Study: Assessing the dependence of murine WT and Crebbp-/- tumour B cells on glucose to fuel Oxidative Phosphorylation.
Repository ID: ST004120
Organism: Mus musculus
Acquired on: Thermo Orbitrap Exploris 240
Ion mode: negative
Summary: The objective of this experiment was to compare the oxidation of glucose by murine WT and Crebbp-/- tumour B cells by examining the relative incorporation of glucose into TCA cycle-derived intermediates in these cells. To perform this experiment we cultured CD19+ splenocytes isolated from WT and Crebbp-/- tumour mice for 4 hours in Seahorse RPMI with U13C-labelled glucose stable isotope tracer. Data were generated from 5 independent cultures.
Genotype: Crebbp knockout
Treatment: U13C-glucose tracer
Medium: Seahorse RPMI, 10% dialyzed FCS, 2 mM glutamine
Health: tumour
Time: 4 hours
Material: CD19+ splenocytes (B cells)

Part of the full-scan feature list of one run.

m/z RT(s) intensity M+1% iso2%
613.298 911 4.3e5 - -
621.815 911 3.6e5 - -
334.883 911 3.6e5 - -
719.263 911 3.3e5 124 -
115.001 911 3.3e5 - -
788.088 911 2.8e5 - -
335.398 911 2.7e5 - -
293.920 911 2.7e5 32 -
303.909 911 2.6e5 - -
580.312 911 2.6e5 48 -
663.806 911 2.6e5 - -
100.002 911 2.2e5 - -
816.083 911 2.1e5 - -
803.070 911 2.1e5 113 -
732.425 911 2.0e5 - -
866.717 911 2.0e5 - -
454.352 911 1.8e5 - -
652.815 911 1.8e5 - -
795.415 911 1.7e5 - -
860.715 911 1.5e5 - -
811.761 911 1.5e5 - -
610.824 911 1.4e5 - -
668.784 911 1.3e5 - -
334.879 911 1.3e5 - -
88.040 911 1.2e5 - -
773.434 911 1.1e5 - -
522.864 911 9.9e4 - -
165.973 911 9.5e4 - -
326.930 911 8.7e4 - -
73.726 911 8.4e4 - -
76.198 911 8.1e4 - -
122.025 911 7.9e4 - -
87.020 911 6.8e4 - -
86.972 911 6.6e4 - -
652.789 912 7.2e5 - -
91.022 912 6.8e5 - -
802.740 912 6.7e5 - -
844.719 912 5.8e5 28 -
633.294 912 4.2e5 44 -
789.738 912 3.1e5 - -
